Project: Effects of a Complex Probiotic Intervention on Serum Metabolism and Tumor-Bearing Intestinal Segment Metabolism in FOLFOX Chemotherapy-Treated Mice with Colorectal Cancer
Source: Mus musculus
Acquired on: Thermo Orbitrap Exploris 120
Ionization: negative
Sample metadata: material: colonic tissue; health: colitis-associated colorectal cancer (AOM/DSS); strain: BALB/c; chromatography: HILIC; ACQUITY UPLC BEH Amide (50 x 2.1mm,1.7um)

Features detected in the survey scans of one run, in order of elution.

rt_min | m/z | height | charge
4.01 | 314.863 | 8.8e5 | -
4.01 | 259.838 | 8.6e5 | -
4.01 | 330.840 | 5.5e5 | -
4.01 | 198.918 | 4.4e5 | -
4.01 | 198.927 | 3.9e5 | -
4.01 | 79.957 | 3.6e5 | -
4.01 | 156.926 | 3.5e5 | -
4.01 | 176.933 | 3.3e5 | -
4.01 | 563.121 | 3.2e5 | -
4.01 | 294.889 | 3.1e5 | -
4.01 | 316.871 | 3.1e5 | -
4.01 | 179.882 | 2.5e5 | -
4.01 | 316.859 | 2.3e5 | -
4.01 | 428.817 | 2.1e5 | -
4.01 | 238.879 | 1.9e5 | -
4.01 | 178.912 | 1.9e5 | -
4.01 | 1116.221 | 1.7e5 | -
4.01 | 220.938 | 1.7e5 | -
4.03 | 232.882 | 1.8e6 | -
4.03 | 352.831 | 1.4e6 | -
4.03 | 234.879 | 2.2e5 | -
4.03 | 218.913 | 1.6e5 | -
4.04 | 472.780 | 9.9e5 | -
4.04 | 196.885 | 5.1e5 | -
4.04 | 726.021 | 3.1e5 | -
4.04 | 488.754 | 2.9e5 | -
4.04 | 224.980 | 2.8e5 | -
4.05 | 252.914 | 1.6e6 | -
4.05 | 251.958 | 7.9e5 | -
4.05 | 354.973 | 6.2e5 | -
4.05 | 288.986 | 5.1e5 | -
4.05 | 200.944 | 5.1e5 | -
4.05 | 324.962 | 4.9e5 | -
4.05 | 238.890 | 3.8e5 | -
4.05 | 178.962 | 3.1e5 | -
4.05 | 118.942 | 2.8e5 | -
4.05 | 181.937 | 2.4e5 | -
4.05 | 218.944 | 2.4e5 | -
4.05 | 253.914 | 2.0e5 | -
4.05 | 496.072 | 2.0e5 | -
4.05 | 274.103 | 1.9e5 | -
4.05 | 358.839 | 1.7e5 | -
4.05 | 330.891 | 1.6e5 | -
4.05 | 254.864 | 1.6e5 | -
4.05 | 208.937 | 1.5e5 | -
4.06 | 444.021 | 1.0e6 | -
4.06 | 337.033 | 5.9e5 | -
4.06 | 226.995 | 5.7e5 | -
4.06 | 266.957 | 4.7e5 | -
4.06 | 313.003 | 4.6e5 | -
4.06 | 314.964 | 3.4e5 | -
4.06 | 330.969 | 3.1e5 | -
4.06 | 210.910 | 2.6e5 | -
4.06 | 196.894 | 2.5e5 | -
4.06 | 347.038 | 2.4e5 | -
4.06 | 466.003 | 2.3e5 | -
4.06 | 177.003 | 2.1e5 | -
4.06 | 312.855 | 2.1e5 | -
4.06 | 216.918 | 1.8e5 | -
4.06 | 282.946 | 1.5e5 | -
4.06 | 242.936 | 1.5e5 | -
4.06 | 310.853 | 1.5e5 | -
4.06 | 188.962 | 1.5e5 | -
4.07 | 111.008 | 1.7e6 | -
4.07 | 431.024 | 1.1e6 | -
4.07 | 153.990 | 8.0e5 | -
4.07 | 236.987 | 5.5e5 | -
4.07 | 115.003 | 5.1e5 | -
4.07 | 257.006 | 4.8e5 | -
4.07 | 453.006 | 4.0e5 | -
4.07 | 424.047 | 2.2e5 | -
4.07 | 384.982 | 1.7e5 | -
4.07 | 243.985 | 1.7e5 | -
4.08 | 78.959 | 1.6e6 | -
4.08 | 132.030 | 1.0e6 | -
4.08 | 420.009 | 7.5e5 | 1
4.08 | 415.061 | 6.3e5 | -
4.08 | 503.056 | 4.4e5 | -
4.08 | 428.058 | 4.2e5 | 1
4.08 | 225.007 | 3.9e5 | -
4.08 | 441.992 | 3.5e5 | -
4.08 | 268.915 | 3.1e5 | -
4.08 | 436.050 | 3.0e5 | -
4.08 | 290.098 | 2.6e5 | -
4.08 | 516.053 | 2.0e5 | -
4.08 | 434.036 | 1.9e5 | -
4.09 | 287.016 | 9.8e5 | 1
4.09 | 274.056 | 8.0e5 | -
4.09 | 258.985 | 7.8e5 | 1
4.09 | 338.987 | 5.5e5 | -
4.09 | 231.014 | 3.5e5 | -
4.09 | 298.032 | 3.0e5 | -
4.09 | 344.025 | 2.7e5 | -
4.09 | 246.967 | 2.0e5 | -
4.09 | 239.016 | 1.6e5 | -
4.09 | 359.999 | 1.5e5 | -
4.09 | 305.044 | 1.5e5 | -
4.11 | 171.006 | 1.3e6 | -
4.11 | 613.138 | 5.2e5 | -
4.11 | 242.990 | 4.3e5 | -
4.11 | 487.095 | 4.3e5 | 1
4.11 | 261.001 | 3.4e5 | -
4.11 | 245.029 | 3.2e5 | -
4.11 | 492.041 | 3.1e5 | -
4.11 | 74.024 | 3.0e5 | -
4.11 | 669.106 | 2.3e5 | -
4.11 | 341.003 | 2.3e5 | -
4.11 | 258.061 | 1.9e5 | -
4.11 | 412.039 | 1.7e5 | -
4.11 | 334.124 | 1.6e5 | -
4.12 | 404.046 | 1.5e6 | 1
4.12 | 136.964 | 1.1e6 | -
4.12 | 645.095 | 6.9e5 | 1
4.12 | 319.042 | 4.9e5 | -
4.12 | 426.028 | 4.0e5 | 1
4.12 | 301.032 | 3.9e5 | -
4.12 | 399.008 | 3.2e5 | -
4.12 | 407.021 | 2.9e5 | -
4.12 | 420.021 | 2.9e5 | -
4.12 | 667.076 | 2.7e5 | -
4.12 | 442.003 | 2.3e5 | -
4.12 | 434.020 | 1.8e5 | -
4.12 | 494.057 | 1.8e5 | -
4.13 | 154.975 | 8.9e5 | -
4.13 | 303.082 | 7.8e5 | -
4.13 | 566.121 | 6.4e5 | 1
4.13 | 306.075 | 5.3e5 | -
4.13 | 211.001 | 3.6e5 | -
4.13 | 552.062 | 3.5e5 | -
4.13 | 621.083 | 2.8e5 | -
4.13 | 216.135 | 2.6e5 | -
4.13 | 326.978 | 2.6e5 | -
4.13 | 574.044 | 1.6e5 | -
4.14 | 210.991 | 7.1e5 | -
4.14 | 319.006 | 3.7e5 | -
4.14 | 360.034 | 2.5e5 | -
4.14 | 368.998 | 2.2e5 | -
4.14 | 459.030 | 2.1e5 | -
4.14 | 306.988 | 1.6e5 | -
4.15 | 138.980 | 1.6e6 | -
4.15 | 429.053 | 8.2e5 | -
4.15 | 242.006 | 8.0e5 | -
4.15 | 291.082 | 5.8e5 | -
4.15 | 459.064 | 4.9e5 | -
4.15 | 311.014 | 4.3e5 | -
4.15 | 260.040 | 3.1e5 | -
4.15 | 604.208 | 3.0e5 | -
4.15 | 565.046 | 3.0e5 | -
4.15 | 189.040 | 1.8e5 | -
4.15 | 246.986 | 1.6e5 | -
4.15 | 209.008 | 1.5e5 | -
4.15 | 216.957 | 1.5e5 | -
4.15 | 313.989 | 1.5e5 | -
4.16 | 246.061 | 1.1e6 | -
4.16 | 298.069 | 7.7e5 | 1
4.16 | 547.119 | 4.4e5 | -
4.16 | 228.050 | 4.1e5 | -
4.16 | 284.017 | 2.0e5 | -
4.16 | 413.022 | 1.9e5 | -
4.16 | 329.029 | 1.9e5 | -
4.17 | 362.049 | 1.7e6 | 1
4.17 | 241.001 | 1.2e6 | -
4.17 | 218.030 | 7.0e5 | -
4.17 | 236.022 | 4.8e5 | -
4.17 | 359.063 | 3.7e5 | -
4.17 | 147.029 | 2.8e5 | -
4.17 | 285.996 | 2.1e5 | -
4.17 | 174.040 | 1.8e5 | -
4.17 | 435.047 | 1.6e5 | -
4.19 | 445.052 | 9.3e5 | -
4.19 | 361.065 | 5.0e5 | -
4.19 | 157.014 | 3.3e5 | -
4.19 | 233.066 | 1.7e5 | -
4.19 | 226.011 | 1.5e5 | -
4.19 | 259.140 | 1.5e5 | -
4.20 | 652.079 | 9.3e5 | 1
4.20 | 446.070 | 5.4e5 | -
4.20 | 325.536 | 4.9e5 | -
4.20 | 244.022 | 4.5e5 | -
4.20 | 674.061 | 2.3e5 | -
4.21 | 354.060 | 1.5e6 | 1
4.21 | 293.044 | 2.7e5 | -
4.21 | 376.042 | 2.0e5 | -
4.21 | 396.053 | 1.9e5 | -
4.21 | 382.051 | 1.9e5 | -
4.21 | 337.007 | 1.8e5 | -
4.21 | 250.038 | 1.8e5 | -
4.21 | 476.092 | 1.6e5 | -
4.22 | 369.020 | 7.1e5 | 1
4.22 | 146.045 | 3.4e5 | -
4.22 | 243.027 | 3.4e5 | -
4.22 | 384.994 | 2.7e5 | -
4.22 | 274.032 | 2.5e5 | -
4.22 | 437.034 | 1.9e5 | -
4.22 | 451.024 | 1.8e5 | -
4.23 | 204.014 | 7.7e5 | -
4.23 | 287.952 | 6.3e5 | -
4.23 | 194.905 | 6.2e5 | -
4.23 | 199.001 | 4.7e5 | -
4.23 | 281.014 | 3.8e5 | -
4.23 | 99.006 | 3.6e5 | -
4.23 | 146.965 | 3.3e5 | -
4.23 | 338.038 | 2.8e5 | -
4.23 | 366.925 | 2.7e5 | -
4.23 | 173.965 | 2.5e5 | -
4.23 | 271.999 | 2.5e5 | -
4.23 | 425.079 | 2.5e5 | -
4.23 | 145.014 | 2.2e5 | -
4.23 | 190.035 | 1.8e5 | -
4.23 | 281.978 | 1.6e5 | -
4.23 | 143.991 | 1.6e5 | -
4.23 | 466.998 | 1.5e5 | -
4.24 | 210.972 | 1.4e6 | -
4.24 | 254.014 | 5.2e5 | -
4.24 | 209.975 | 3.5e5 | -
4.24 | 262.953 | 3.0e5 | -
4.24 | 289.948 | 2.9e5 | -
4.24 | 235.953 | 2.6e5 | -
4.24 | 235.008 | 2.0e5 | -
4.24 | 243.061 | 1.9e5 | -
4.24 | 200.964 | 1.9e5 | -
4.24 | 101.980 | 1.6e5 | -
4.24 | 152.986 | 1.6e5 | -
4.25 | 205.035 | 7.8e5 | 1
4.25 | 330.995 | 4.9e5 | 1
4.25 | 132.995 | 3.7e5 | -
4.25 | 384.032 | 3.5e5 | -
4.25 | 290.944 | 1.7e5 | -
4.25 | 302.146 | 1.5e5 | -
4.27 | 117.019 | 8.6e5 | -
4.27 | 651.095 | 8.5e5 | 1
4.27 | 504.083 | 6.1e5 | -
4.27 | 161.009 | 2.7e5 | -
4.27 | 520.056 | 2.4e5 | -
4.27 | 673.077 | 1.8e5 | -
4.27 | 312.985 | 1.7e5 | -
4.27 | 325.043 | 1.6e5 | -
4.27 | 629.051 | 1.5e5 | -
4.28 | 166.975 | 1.4e6 | 1
4.28 | 247.056 | 5.4e5 | -
4.28 | 229.046 | 3.5e5 | -
4.28 | 244.952 | 2.6e5 | -
4.28 | 297.069 | 2.6e5 | -
4.28 | 226.941 | 1.7e5 | -
4.29 | 426.020 | 1.7e6 | 1
4.29 | 196.975 | 1.5e6 | -
4.29 | 448.003 | 2.7e5 | -
4.29 | 338.065 | 2.7e5 | -
4.29 | 322.929 | 1.6e5 | -
4.29 | 360.034 | 1.5e5 | -
4.30 | 282.974 | 5.5e5 | 1
4.30 | 274.140 | 3.1e5 | -
4.31 | 232.952 | 1.5e6 | -
4.31 | 310.956 | 1.3e6 | -
4.31 | 244.969 | 8.8e5 | -
4.31 | 270.938 | 7.8e5 | -
4.31 | 310.929 | 6.6e5 | -
4.31 | 214.941 | 6.3e5 | -
4.31 | 254.899 | 5.3e5 | -
4.31 | 158.993 | 4.9e5 | -
4.31 | 317.027 | 4.1e5 | -
4.31 | 116.928 | 2.4e5 | -
4.31 | 176.956 | 2.2e5 | -
4.31 | 324.972 | 2.2e5 | -
4.31 | 269.942 | 1.9e5 | -
4.31 | 252.942 | 1.6e5 | -
4.31 | 348.915 | 1.6e5 | -
4.31 | 258.959 | 1.5e5 | -
4.31 | 274.933 | 1.5e5 | -
4.36 | 289.114 | 1.1e6 | 1
4.36 | 189.003 | 5.1e5 | -
4.36 | 311.096 | 2.5e5 | -
4.37 | 384.031 | 3.3e5 | -
4.37 | 154.062 | 2.6e5 | -
4.38 | 201.025 | 1.0e6 | -
4.38 | 217.002 | 7.7e5 | -
4.38 | 640.138 | 6.0e5 | 1
4.38 | 610.111 | 3.2e5 | 1
4.38 | 172.957 | 1.6e5 | -
4.39 | 111.008 | 1.8e6 | 1
4.39 | 293.996 | 5.3e5 | -
4.39 | 447.061 | 3.9e5 | 1
4.39 | 337.039 | 1.7e5 | -
4.39 | 463.035 | 1.6e5 | -
4.40 | 372.969 | 5.6e5 | 1
4.40 | 579.025 | 5.2e5 | -
4.40 | 446.140 | 3.3e5 | -
4.42 | 341.024 | 6.3e5 | -
4.42 | 541.033 | 4.1e5 | -
4.42 | 343.999 | 2.7e5 | -
4.42 | 685.108 | 2.4e5 | -
4.42 | 281.003 | 2.2e5 | -
4.42 | 336.998 | 2.1e5 | -
4.42 | 370.998 | 2.0e5 | -
4.43 | 378.980 | 1.2e6 | 1
4.43 | 349.016 | 9.3e5 | -
4.43 | 314.975 | 8.1e5 | -
4.43 | 292.946 | 4.6e5 | -
4.43 | 394.954 | 4.2e5 | -
4.43 | 639.009 | 3.4e5 | -
4.43 | 191.030 | 3.2e5 | -
4.43 | 258.037 | 2.9e5 | -
4.43 | 498.939 | 2.5e5 | -
4.43 | 429.019 | 2.0e5 | -
4.43 | 489.040 | 1.9e5 | -
4.43 | 514.913 | 1.7e5 | -
4.43 | 617.026 | 1.5e5 | -
4.43 | 557.006 | 1.5e5 | -
4.44 | 415.003 | 1.6e6 | 1
4.44 | 184.985 | 1.0e6 | -
4.44 | 476.957 | 9.1e5 | 1
4.44 | 347.001 | 5.8e5 | 1
4.44 | 574.933 | 5.7e5 | -
4.44 | 310.956 | 5.6e5 | -
4.44 | 445.014 | 4.9e5 | -
4.44 | 523.056 | 4.6e5 | 1
4.44 | 416.964 | 3.5e5 | -
4.44 | 662.155 | 3.5e5 | 1
4.44 | 492.931 | 3.1e5 | -
4.44 | 451.047 | 3.1e5 | -
4.44 | 358.947 | 2.6e5 | 1
4.44 | 590.907 | 2.3e5 | -
4.44 | 376.028 | 2.3e5 | -
4.44 | 340.967 | 2.3e5 | -
4.44 | 736.984 | 2.2e5 | -
4.44 | 596.915 | 2.1e5 | -
4.44 | 612.888 | 1.7e5 | -
4.44 | 672.908 | 1.6e5 | -
4.45 | 252.941 | 6.4e5 | -
4.45 | 454.975 | 5.9e5 | -
4.45 | 364.967 | 4.5e5 | -
4.45 | 254.899 | 4.0e5 | -
4.45 | 336.886 | 2.7e5 | -
4.45 | 533.030 | 1.9e5 | -
4.45 | 330.574 | 1.7e5 | 2
4.45 | 352.860 | 1.6e5 | -
4.45 | 312.917 | 1.5e5 | -
4.46 | 273.001 | 7.1e5 | -
4.46 | 252.951 | 4.9e5 | -
4.46 | 370.979 | 2.4e5 | -
4.46 | 434.864 | 2.0e5 | -
4.46 | 512.821 | 1.6e5 | -
4.46 | 519.999 | 1.5e5 | -
4.47 | 582.116 | 3.7e5 | -
4.47 | 400.040 | 3.0e5 | -
4.47 | 595.993 | 1.8e5 | -
4.47 | 282.961 | 1.5e5 | -
4.48 | 222.014 | 2.7e5 | -
4.50 | 387.116 | 1.6e6 | 1
4.50 | 256.969 | 6.9e5 | -
4.50 | 212.980 | 5.5e5 | -
4.50 | 373.921 | 2.8e5 | -
4.51 | 259.970 | 9.5e5 | -
4.51 | 400.988 | 4.0e5 | -
4.51 | 219.977 | 3.6e5 | -
4.51 | 498.966 | 3.6e5 | -
4.51 | 737.961 | 2.9e5 | -
4.51 | 303.012 | 2.8e5 | 1
4.51 | 136.964 | 2.5e5 | -
4.51 | 759.023 | 2.5e5 | -
4.51 | 275.016 | 1.8e5 | -
4.51 | 954.975 | 1.6e5 | -
4.51 | 514.938 | 1.5e5 | -
4.52 | 281.030 | 7.3e5 | -
4.52 | 335.964 | 6.6e5 | -
4.52 | 574.959 | 6.5e5 | -
4.52 | 715.979 | 6.5e5 | 1
4.52 | 308.977 | 5.9e5 | -
4.52 | 694.918 | 5.2e5 | -
4.52 | 618.002 | 5.1e5 | -
4.52 | 813.956 | 4.2e5 | -
4.52 | 234.940 | 3.4e5 | -
4.52 | 275.943 | 2.9e5 | -
4.52 | 191.010 | 2.9e5 | -
4.52 | 476.983 | 2.7e5 | -
4.52 | 258.985 | 2.6e5 | -
4.52 | 857.000 | 2.4e5 | -
4.52 | 306.961 | 2.3e5 | -
4.52 | 835.937 | 2.1e5 | -
4.52 | 379.006 | 2.0e5 | -
4.52 | 353.001 | 1.8e5 | -
4.52 | 639.984 | 1.7e5 | -
4.52 | 612.915 | 1.6e5 | -
4.52 | 569.873 | 1.5e5 | -
4.53 | 357.946 | 8.5e5 | -
4.53 | 672.936 | 7.5e5 | 1
4.53 | 433.941 | 5.3e5 | -
4.53 | 596.942 | 3.9e5 | -
4.53 | 770.913 | 3.1e5 | -
4.53 | 471.897 | 2.6e5 | -
4.53 | 792.894 | 2.6e5 | -
4.53 | 710.892 | 2.5e5 | -
4.53 | 296.981 | 2.5e5 | -
4.53 | 911.933 | 2.1e5 | -
4.53 | 297.954 | 1.5e5 | -
4.54 | 158.925 | 4.8e5 | -
4.54 | 531.917 | 4.7e5 | -
4.54 | 455.924 | 4.7e5 | -
4.54 | 209.029 | 3.8e5 | -
4.54 | 553.900 | 2.6e5 | -
